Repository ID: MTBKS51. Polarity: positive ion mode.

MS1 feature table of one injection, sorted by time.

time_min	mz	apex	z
15.62	597.611	9.8e1	-
15.63	642.569	1.7e2	-
15.63	559.503	1.6e2	-
15.63	674.650	1.3e2	-
15.63	448.383	1.1e2	-
15.63	702.537	1.1e2	-
15.63	460.387	9.6e1	-
15.63	611.521	6.9e1	-
15.63	458.366	6.3e1	-
15.63	368.317	4.7e1	-
15.63	732.576	4.2e1	-
15.64	491.440	1.5e2	-
15.64	407.337	7.1e1	-
15.64	689.669	6.4e1	-
15.64	395.350	5.0e1	-
15.64	678.250	4.8e1	-
15.64	440.363	1.7e2	-
15.64	454.434	1.7e2	-
15.64	624.637	1.6e2	1
15.64	424.377	1.5e2	-
15.64	527.540	1.3e2	-
15.64	670.611	1.2e2	-
15.64	639.652	6.6e1	-
15.64	432.361	5.0e1	-
15.64	395.225	3.8e1	-
15.65	555.451	8.1e1	-
15.65	704.546	4.1e1	-
15.66	527.427	1.0e2	-
15.66	384.346	7.9e1	-
15.66	429.318	6.2e1	-
15.66	672.514	5.8e1	-
15.66	400.386	3.7e1	-
15.67	556.471	1.8e2	-
15.67	545.486	1.6e2	-
15.67	612.536	1.4e2	-
15.67	645.604	1.0e2	-
15.67	455.436	9.0e1	-
15.67	397.346	7.1e1	-
15.68	479.436	1.7e2	-
15.68	465.415	1.6e2	-
15.68	658.501	1.2e2	-
15.68	460.382	8.6e1	-
15.68	673.639	8.1e1	-
15.68	920.697	5.8e1	-
15.68	241.889	5.3e1	-
15.68	245.886	5.0e1	-
15.68	389.293	4.5e1	-
15.68	286.909	4.3e1	-
15.69	338.345	1.8e2	-
15.69	529.444	1.6e2	-
15.69	543.463	1.3e2	-
15.69	282.283	9.2e1	-
15.69	419.335	7.5e1	-
15.69	142.994	6.2e1	-
15.69	669.613	5.6e1	-
15.70	462.405	1.3e2	-
15.70	658.620	1.3e2	-
15.70	645.614	9.3e1	-
15.70	366.321	8.7e1	-
15.70	625.526	8.2e1	-
15.70	710.640	7.2e1	-
15.70	394.342	7.0e1	-
15.70	383.335	3.9e1	-
15.70	494.817	3.7e1	-
15.70	571.489	1.4e2	-
15.70	599.527	1.3e2	-
15.70	528.549	9.8e1	-
15.70	243.890	8.0e1	-
15.70	584.615	7.0e1	-
15.70	412.391	6.8e1	-
15.70	406.343	5.6e1	-
15.70	713.651	4.8e1	-
15.70	711.620	4.5e1	-
15.71	664.663	1.5e2	-
15.71	684.611	1.2e2	-
15.71	469.458	1.2e2	-
15.71	631.593	1.1e2	-
15.71	486.404	8.9e1	-
15.71	700.657	8.9e1	-
15.71	554.447	8.2e1	-
15.71	427.395	7.5e1	-
15.71	472.485	7.4e1	-
15.71	704.695	7.2e1	1
15.71	365.293	6.5e1	-
15.71	158.969	4.7e1	-
15.71	539.423	4.3e1	-
15.72	573.516	1.6e2	-
15.72	601.545	1.4e2	-
15.72	583.602	9.1e1	-
15.72	426.405	8.8e1	-
15.72	659.630	6.4e1	-
15.72	341.285	4.9e1	-
15.72	693.699	4.3e1	-
15.72	456.344	3.8e1	-
15.73	440.358	1.8e2	-
15.73	411.360	9.7e1	-
15.73	657.599	9.2e1	-
15.73	472.380	8.2e1	-
15.73	471.365	7.7e1	-
15.73	701.675	6.4e1	-
15.73	683.624	5.6e1	-
15.73	395.336	4.9e1	-
15.73	389.285	4.4e1	-
15.73	417.319	4.4e1	-
15.73	270.280	3.7e1	-
15.74	623.625	1.2e2	-
15.74	514.527	1.1e2	-
15.74	678.683	1.1e2	-
15.74	692.677	1.1e2	-
15.74	335.277	9.8e1	-
15.74	641.578	9.3e1	-
15.74	420.356	7.6e1	-
15.74	834.569	5.7e1	-
15.74	392.307	5.6e1	-
15.74	745.587	4.7e1	-
15.75	686.645	1.2e2	-
15.75	647.619	1.1e2	-
15.75	611.624	9.9e1	-
15.75	627.550	9.1e1	-
15.75	677.664	8.2e1	-
15.75	570.596	7.6e1	-
15.75	611.516	7.6e1	-
15.75	444.348	6.5e1	-
15.75	405.321	5.7e1	-
15.75	457.458	5.3e1	-
15.75	658.506	1.2e2	-
15.75	568.474	1.0e2	-
15.75	411.367	1.0e2	-
15.75	625.648	8.2e1	-
15.75	393.227	6.1e1	-
15.75	458.366	5.8e1	-
15.75	553.417	5.6e1	-
15.75	653.666	5.5e1	-
15.75	413.390	5.0e1	-
15.75	102.093	4.2e1	-
15.75	661.480	4.0e1	-
15.76	674.646	1.6e2	-
15.76	631.586	1.4e2	-
15.76	643.585	9.2e1	-
15.76	486.505	8.2e1	-
15.76	354.296	7.1e1	-
15.76	744.570	6.0e1	-
15.76	415.315	5.7e1	-
15.76	686.541	5.6e1	-
15.76	381.330	5.3e1	-
15.76	595.482	5.1e1	-
15.76	660.489	5.0e1	-
15.77	623.615	1.6e2	-
15.77	585.502	1.4e2	-
15.77	582.491	1.2e2	-
15.77	454.369	1.1e2	-
15.77	746.562	9.5e1	1
15.77	442.432	8.5e1	-
15.77	408.362	8.3e1	-
15.77	718.715	5.1e1	-
15.77	270.285	4.3e1	-
15.78	450.402	1.6e2	-
15.78	640.583	1.5e2	-
15.78	651.646	1.1e2	-
15.78	514.435	1.1e2	-
15.78	527.435	1.1e2	-
15.78	610.519	1.0e2	-
15.78	500.521	9.2e1	-
15.78	396.228	9.1e1	-
15.78	513.423	9.0e1	-
15.78	616.470	7.4e1	-
15.78	432.360	5.6e1	-
15.78	730.709	5.2e1	-
15.78	403.305	5.0e1	-
15.78	922.732	4.2e1	-
15.79	626.573	1.8e2	-
15.79	449.382	1.6e2	-
15.79	670.606	1.5e2	-
15.79	379.308	9.7e1	-
15.79	583.490	8.6e1	-
15.79	639.647	8.4e1	-
15.79	397.347	7.8e1	-
15.79	710.630	6.7e1	-
15.79	791.587	6.4e1	-
15.79	354.202	6.0e1	-
15.79	790.595	5.7e1	-
15.79	607.427	5.2e1	-
15.79	418.340	4.2e1	-
15.80	397.216	1.7e2	-
15.80	624.639	1.6e2	1
15.80	487.391	1.4e2	-
15.80	702.540	1.2e2	-
15.80	663.647	1.1e2	-
15.80	457.353	8.6e1	-
15.80	413.380	6.1e1	-
15.80	352.299	5.8e1	-
15.80	339.273	5.2e1	-
15.80	409.939	4.8e1	-
15.81	465.410	1.8e2	-
15.81	672.632	1.6e2	-
15.81	635.619	1.6e2	-
15.81	499.505	1.2e2	-
15.81	645.603	1.1e2	-
15.81	675.657	9.1e1	-
15.81	351.272	6.8e1	-
